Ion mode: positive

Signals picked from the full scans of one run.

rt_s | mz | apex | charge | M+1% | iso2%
894 | 463.395 | 5.3e1 | - | - | -
894 | 609.590 | 4.0e1 | - | - | -
894 | 590.558 | 8.4e1 | - | - | -
894 | 517.445 | 6.6e1 | - | - | -
894 | 573.484 | 5.5e1 | - | - | -
894 | 591.549 | 5.4e1 | - | - | -
894 | 626.560 | 3.8e1 | - | - | -
895 | 510.486 | 1.4e2 | 1 | 35 | -
895 | 572.463 | 1.2e2 | - | - | -
895 | 540.540 | 8.0e1 | - | - | -
895 | 455.426 | 7.4e1 | - | - | -
895 | 579.546 | 5.7e1 | - | - | -
895 | 485.381 | 5.5e1 | - | - | -
895 | 525.513 | 5.5e1 | - | - | -
895 | 575.519 | 5.0e1 | - | - | -
895 | 746.555 | 4.4e1 | - | - | -
895 | 644.604 | 4.1e1 | - | - | -
895 | 461.381 | 4.0e1 | - | - | -
895 | 658.620 | 3.9e1 | 1 | 56 | -
896 | 526.426 | 1.2e2 | 1 | 48 | -
896 | 498.394 | 7.8e1 | - | - | -
896 | 512.409 | 7.0e1 | - | - | -
896 | 500.410 | 6.2e1 | - | - | -
896 | 503.426 | 5.4e1 | - | - | -
896 | 435.360 | 4.7e1 | - | - | -
896 | 479.438 | 9.2e1 | - | - | -
896 | 594.577 | 8.8e1 | - | - | -
896 | 442.435 | 8.5e1 | - | - | -
896 | 563.523 | 5.5e1 | - | - | -
896 | 642.582 | 4.2e1 | - | - | -
896 | 397.340 | 3.7e1 | - | - | -
896 | 433.342 | 3.6e1 | - | - | -
897 | 568.568 | 6.0e1 | - | - | -
897 | 551.528 | 5.4e1 | - | - | -
897 | 650.638 | 5.2e1 | - | - | -
897 | 635.606 | 4.1e1 | - | - | -
897 | 611.613 | 3.4e1 | - | - | -
897 | 532.470 | 1.5e2 | - | - | -
897 | 544.474 | 9.9e1 | - | - | -
897 | 634.613 | 6.0e1 | - | - | -
897 | 603.549 | 4.8e1 | - | - | -
897 | 407.339 | 3.3e1 | - | - | -
898 | 549.507 | 6.9e1 | - | - | -
898 | 539.526 | 5.8e1 | - | - | -
898 | 790.563 | 3.9e1 | - | - | -
898 | 576.534 | 1.1e2 | - | - | -
898 | 493.446 | 1.0e2 | - | - | -
898 | 551.518 | 6.9e1 | - | - | -
898 | 526.526 | 5.1e1 | - | - | -
898 | 447.364 | 4.6e1 | - | - | -
898 | 515.428 | 4.6e1 | - | - | -
898 | 142.992 | 4.4e1 | - | - | -
898 | 609.610 | 3.9e1 | - | - | -
898 | 270.282 | 3.8e1 | - | - | -
898 | 597.595 | 3.6e1 | - | - | -
898 | 658.631 | 3.3e1 | - | - | -
899 | 490.431 | 1.6e2 | - | - | -
899 | 509.482 | 1.0e2 | - | - | -
899 | 514.425 | 6.9e1 | - | - | -
899 | 394.344 | 5.6e1 | - | - | -
899 | 607.586 | 5.0e1 | - | - | -
899 | 703.510 | 3.6e1 | - | - | -
899 | 588.535 | 8.2e1 | - | - | -
899 | 396.335 | 7.8e1 | - | - | -
899 | 540.434 | 7.3e1 | - | - | -
899 | 421.348 | 5.8e1 | - | - | -
899 | 501.399 | 4.3e1 | - | - | -
899 | 444.446 | 4.2e1 | - | - | -
899 | 471.474 | 4.1e1 | - | - | -
899 | 672.624 | 4.0e1 | - | - | -
899 | 472.381 | 3.7e1 | - | - | -
900 | 448.381 | 7.9e1 | - | - | -
900 | 660.617 | 5.6e1 | - | - | -
900 | 559.491 | 5.4e1 | - | - | -
900 | 145.958 | 5.0e1 | - | - | -
900 | 640.553 | 3.7e1 | - | - | -
900 | 457.335 | 3.7e1 | - | - | -
900 | 456.442 | 1.2e2 | - | - | -
900 | 424.374 | 1.1e2 | - | - | -
900 | 475.397 | 7.0e1 | - | - | -
900 | 335.276 | 6.4e1 | - | - | -
900 | 545.475 | 6.2e1 | - | - | -
900 | 366.312 | 6.0e1 | - | - | -
900 | 567.549 | 5.6e1 | - | - | -
901 | 467.434 | 1.1e2 | - | - | -
901 | 465.410 | 1.0e2 | - | - | -
901 | 451.400 | 6.2e1 | - | - | -
901 | 474.399 | 5.9e1 | - | - | -
901 | 487.371 | 5.8e1 | - | - | -
901 | 411.357 | 4.9e1 | - | - | -
901 | 165.993 | 4.7e1 | - | - | -
901 | 409.354 | 4.1e1 | - | - | -
901 | 659.494 | 3.9e1 | - | - | -
901 | 439.399 | 5.6e1 | - | - | -
901 | 473.370 | 4.3e1 | - | - | -
902 | 528.426 | 1.5e2 | 1 | 54 | -
902 | 564.537 | 1.4e2 | - | - | -
902 | 576.539 | 1.2e2 | - | - | -
902 | 602.546 | 8.3e1 | - | - | -
902 | 577.536 | 8.2e1 | - | - | -
